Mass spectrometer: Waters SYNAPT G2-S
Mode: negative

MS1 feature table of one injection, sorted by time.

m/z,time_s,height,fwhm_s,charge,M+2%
211.037,97,2.3e3,3,-,-
315.072,97,1.8e3,7,-,-
116.071,97,5.6e2,4,-,-
234.991,98,2.0e3,5,-,-
263.023,98,1.5e3,5,-,-
372.043,98,1.4e3,4,-,-
244.083,98,1.2e3,6,-,-
497.114,98,1.2e3,5,-,-
160.061,98,1.2e3,4,-,-
179.055,98,8.1e2,6,-,-
470.093,98,7.3e2,8,-,-
292.049,98,6.2e2,11,-,-
141.056,98,2.7e2,14,-,-
309.118,99,1.7e3,16,-,-
153.018,99,1.6e3,4,-,-
250.075,99,1.3e3,5,-,-
413.166,99,1.0e3,5,-,-
243.049,99,8.9e2,10,-,-
232.083,99,6.1e2,16,-,-
375.131,99,4.3e2,10,-,-
453.126,99,3.7e2,9,-,-
241.979,99,2.4e2,9,-,-
281.123,101,1.6e3,5,-,-
273.061,101,1.2e3,8,-,-
257.077,101,1.1e3,5,-,-
405.139,101,1.0e3,6,-,-
435.078,101,8.3e2,6,-,-
319.065,101,6.0e2,16,-,-
245.061,101,4.9e2,9,-,-
380.101,101,4.4e2,18,-,-
415.087,102,1.6e3,7,-,-
145.014,102,1.5e3,8,-,-
347.145,102,9.4e2,8,-,-
191.001,102,9.1e2,5,-,-
159.030,102,8.4e2,9,-,-
271.990,102,8.0e2,11,-,-
418.130,102,4.9e2,5,-,-
200.056,102,4.4e2,7,-,-
389.107,102,2.7e2,8,-,-
243.134,103,2.2e3,5,-,-
263.077,103,2.1e3,14,-,-
293.087,103,1.8e3,3,-,-
301.997,103,1.7e3,6,-,-
419.120,103,8.5e2,8,-,-
213.040,103,8.0e2,6,-,-
291.018,103,7.0e2,10,-,-
253.046,103,5.8e2,6,-,-
229.071,103,5.1e2,9,-,-
248.058,103,4.7e2,4,-,-
375.088,103,4.3e2,7,-,-
252.087,104,1.8e3,4,-,-
303.119,104,1.7e3,3,-,-
287.088,104,1.3e3,7,-,-
191.056,104,1.1e3,8,-,-
129.055,104,9.9e2,7,-,-
227.067,104,9.5e2,4,-,-
602.123,104,8.4e2,4,-,-
256.082,104,7.3e2,5,-,-
289.056,104,7.0e2,9,-,-
332.145,104,4.9e2,9,-,-
289.139,104,4.4e2,7,-,-
312.072,104,4.2e2,7,-,-
178.052,104,3.5e2,8,-,-
249.061,105,2.4e3,4,-,-
125.024,105,2.1e3,4,-,-
294.065,105,2.0e3,4,-,-
246.098,105,1.3e3,5,-,-
625.099,105,1.2e3,4,-,-
265.083,105,1.0e3,6,-,-
331.103,105,9.1e2,8,-,-
115.039,105,8.3e2,7,-,-
217.071,105,7.8e2,4,-,-
246.007,105,6.4e2,9,-,-
115.003,105,3.7e2,9,-,-
148.041,105,3.4e2,4,-,-
230.997,106,1.8e3,4,-,-
183.066,106,1.7e3,4,-,-
373.114,106,1.6e3,5,-,-
343.067,106,1.5e3,5,-,-
218.012,106,1.5e3,5,-,-
320.080,106,1.4e3,5,-,-
198.077,106,1.3e3,8,-,-
159.066,106,1.3e3,4,-,-
425.076,106,1.2e3,3,-,-
624.264,106,7.9e2,4,-,-
141.018,106,4.9e2,4,-,-
319.056,106,3.8e2,6,-,-
495.077,106,3.7e2,17,-,-
219.087,106,3.5e2,9,-,-
535.129,106,2.8e2,8,-,-
413.108,107,2.1e3,4,-,-
317.135,107,2.0e3,4,-,-
232.027,107,1.7e3,4,-,-
162.022,107,1.6e3,12,-,-
179.035,107,1.0e3,9,-,-
341.089,107,8.5e2,9,-,-
358.113,107,8.5e2,4,-,-
260.023,107,6.1e2,13,-,-
262.038,107,5.7e2,6,-,-
157.050,107,5.1e2,6,-,-
511.074,107,3.7e2,7,-,-
243.991,107,3.3e2,6,-,-
449.093,108,2.3e3,7,-,-
310.096,108,2.0e3,6,-,-
343.103,108,2.0e3,8,-,-
268.029,108,1.9e3,5,-,-
143.034,108,1.8e3,4,-,-
290.034,108,1.8e3,3,-,-
178.983,108,1.6e3,4,-,-
266.070,108,1.5e3,4,-,-
175.060,108,1.3e3,9,-,-
393.096,108,1.3e3,5,-,-
414.108,108,1.3e3,6,-,-
253.118,108,9.1e2,6,-,-
466.058,108,5.9e2,11,-,-
398.109,108,4.5e2,13,-,-
429.102,108,4.4e2,11,-,-
611.164,108,4.1e2,7,-,-
279.135,108,3.1e2,8,-,-
277.038,109,2.0e3,5,-,-
124.040,109,1.1e3,8,-,-
301.140,109,1.0e3,8,-,-
196.061,109,8.8e2,7,-,-
273.145,109,8.6e2,8,-,-
165.055,109,8.3e2,3,-,-
487.155,109,6.9e2,6,-,-
273.098,109,5.4e2,10,-,-
371.060,109,4.7e2,5,-,-
195.031,109,3.6e2,9,-,-
331.150,109,2.5e2,10,-,-
200.002,110,2.3e3,6,-,-
165.032,110,2.1e3,5,-,-
329.051,110,2.1e3,5,-,-
275.113,110,1.9e3,9,-,-
258.043,110,1.7e3,9,-,-
327.072,110,1.1e3,4,-,-
121.029,110,9.4e2,6,-,-
347.092,110,9.3e2,9,-,-
226.072,110,9.0e2,9,-,-
478.030,110,7.8e2,18,-,-
227.055,110,7.7e2,5,-,-
338.053,110,7.1e2,13,-,-
248.971,110,6.8e2,5,-,-
287.099,110,6.4e2,5,-,-
318.029,110,6.0e2,9,-,-
230.102,110,4.6e2,11,-,-
443.119,110,4.5e2,7,-,-
569.123,110,4.2e2,12,-,-
206.048,112,2.3e3,5,-,-
277.002,112,2.2e3,6,-,-
305.033,112,2.1e3,6,-,-
417.104,112,1.6e3,8,-,-
227.997,112,1.5e3,6,-,-
150.055,112,1.4e3,5,-,-
359.099,112,1.4e3,7,-,-
231.087,112,1.2e3,6,-,-
288.108,112,1.1e3,10,-,-
403.124,112,1.0e3,6,-,-
339.071,112,1.0e3,10,-,-
240.051,112,9.6e2,6,-,-
313.140,112,7.2e2,6,-,-
364.106,112,5.5e2,5,-,-
344.099,112,5.0e2,8,-,-
305.159,112,3.8e2,11,-,-
323.080,112,2.6e2,5,-,-
355.151,113,2.3e3,5,-,-
153.055,113,1.9e3,9,-,-
366.124,113,1.7e3,5,-,-
275.999,113,1.3e3,3,-,-
209.048,113,1.3e3,7,-,-
228.088,113,1.1e3,5,-,-
335.044,113,1.1e3,7,-,-
130.087,113,9.3e2,3,-,-
200.092,113,9.0e2,14,-,-
283.129,113,7.5e2,8,-,-
152.035,113,4.7e2,5,-,-
423.060,113,3.3e2,10,-,-
391.127,113,2.6e2,7,-,-
292.085,114,1.7e3,8,-,-
124.007,114,1.5e3,8,-,-
367.065,114,9.4e2,6,-,-
169.050,114,6.6e2,18,-,-
433.172,114,5.5e2,13,-,-
349.145,114,3.4e2,8,-,-
216.087,115,2.2e3,5,-,-
262.986,115,1.5e3,5,-,-
159.032,115,1.4e3,6,-,-
380.957,115,1.4e3,4,-,-
608.175,115,1.2e3,5,-,-
321.065,115,1.1e3,5,-,-
157.014,115,9.9e2,14,-,-
433.134,115,8.7e2,6,-,-
243.134,115,8.6e2,8,-,-
246.080,115,7.3e2,6,-,-
109.029,115,6.5e2,12,-,-
116.050,115,5.6e2,4,-,-
479.032,115,4.9e2,5,-,-
411.087,115,3.5e2,8,-,-
285.145,116,2.0e3,4,-,-
373.078,116,1.7e3,13,-,-
